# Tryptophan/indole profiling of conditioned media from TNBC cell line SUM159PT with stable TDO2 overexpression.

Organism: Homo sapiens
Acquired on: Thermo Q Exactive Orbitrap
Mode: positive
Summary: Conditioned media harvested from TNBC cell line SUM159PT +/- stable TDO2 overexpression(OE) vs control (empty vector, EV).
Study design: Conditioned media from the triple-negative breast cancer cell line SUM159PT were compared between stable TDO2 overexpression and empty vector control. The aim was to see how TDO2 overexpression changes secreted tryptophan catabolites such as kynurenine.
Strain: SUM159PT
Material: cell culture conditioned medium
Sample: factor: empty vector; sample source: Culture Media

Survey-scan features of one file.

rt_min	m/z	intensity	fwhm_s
0.91	212.091	7.4e5	1
0.91	158.045	6.2e5	1
0.91	162.058	6.2e5	1
0.91	322.076	5.9e5	1
0.92	259.092	8.9e6	1
0.92	152.032	4.7e6	2
0.92	206.048	6.3e5	2
0.92	297.107	3.9e6	2
0.92	281.074	9.3e5	2
0.94	204.134	1.2e6	3
0.94	260.160	9.6e5	1
0.95	83.060	4.3e6	1
0.95	182.081	5.7e7	1
0.95	136.076	1.8e7	1
0.95	165.054	1.5e7	1
0.95	123.044	5.0e6	1
0.95	147.044	3.5e6	1
0.95	119.049	2.3e6	1
0.95	204.063	1.2e6	2
0.98	198.087	1.1e7	2
0.98	83.060	4.5e6	2
0.98	205.064	1.2e6	2
0.99	175.108	7.6e5	1
1.00	132.102	3.7e7	1
1.00	86.096	1.2e7	1
1.00	219.134	1.6e6	1
1.00	174.149	1.0e6	2
1.00	101.023	9.3e5	2
1.02	147.076	4.2e6	2
1.02	129.066	3.3e6	2
1.02	169.058	1.7e6	2
1.02	98.512	2.0e6	7
1.03	132.102	2.5e8	2
1.03	83.060	7.0e6	4
1.03	133.099	7.7e5	2
1.03	81.520	6.7e5	1
1.04	170.096	8.8e5	31
1.04	86.096	4.7e7	2
1.04	81.520	6.3e5	1
1.05	83.060	7.1e6	3
1.05	90.526	2.3e6	8
1.05	76.039	1.3e6	19
1.06	226.083	4.3e6	2
1.06	98.512	2.4e6	3
1.06	181.026	5.7e6	2
1.06	198.052	1.4e6	2
1.06	203.008	1.4e6	2
1.08	218.138	2.3e6	2
1.08	110.020	2.2e6	8
1.09	102.034	2.3e6	8
1.09	90.526	2.1e6	2
1.10	83.060	6.7e6	7
1.10	146.081	1.1e6	2
1.11	86.060	8.9e5	2
1.11	249.053	6.7e5	2
1.13	173.078	6.1e5	2
1.14	354.078	8.6e5	4
1.14	102.034	2.9e6	4
1.14	90.526	2.4e6	6
1.14	182.985	9.5e5	43
1.17	110.020	2.5e6	6
1.17	94.045	8.8e5	28
1.18	170.096	6.6e5	2
1.21	99.531	1.1e6	33
1.21	170.096	7.2e5	6
1.21	111.039	6.2e5	4
1.26	217.154	7.3e5	2
1.31	98.512	2.5e6	6
1.31	113.964	1.6e6	42
1.31	158.003	7.3e5	27
1.31	170.096	7.0e5	3
1.33	83.060	4.5e6	7
1.37	98.512	2.3e6	3
1.38	170.096	6.5e5	3
1.42	76.039	1.2e6	8
1.43	90.526	2.4e6	3
1.43	158.003	7.3e5	20
1.44	166.086	1.1e8	2
1.44	120.081	6.0e7	2
1.44	103.054	1.4e6	2
1.44	149.060	1.2e6	2
1.44	131.049	1.0e6	2
1.44	81.520	6.4e5	3
1.44	209.092	6.0e5	2
1.44	118.065	5.9e5	2
1.45	83.060	9.2e6	4
1.45	111.039	7.1e5	6
1.45	139.982	1.4e6	42
1.47	82.537	6.9e5	48
1.47	83.060	5.9e6	2
1.49	83.060	4.3e6	2
1.52	102.034	2.6e6	4
1.52	118.086	1.6e6	24
1.52	98.512	1.6e6	8
1.57	83.060	4.7e6	4
1.58	219.134	1.1e6	2
1.60	76.039	1.2e6	4
1.60	158.961	6.3e5	45
1.61	90.526	2.0e6	10
1.65	132.102	7.0e5	2
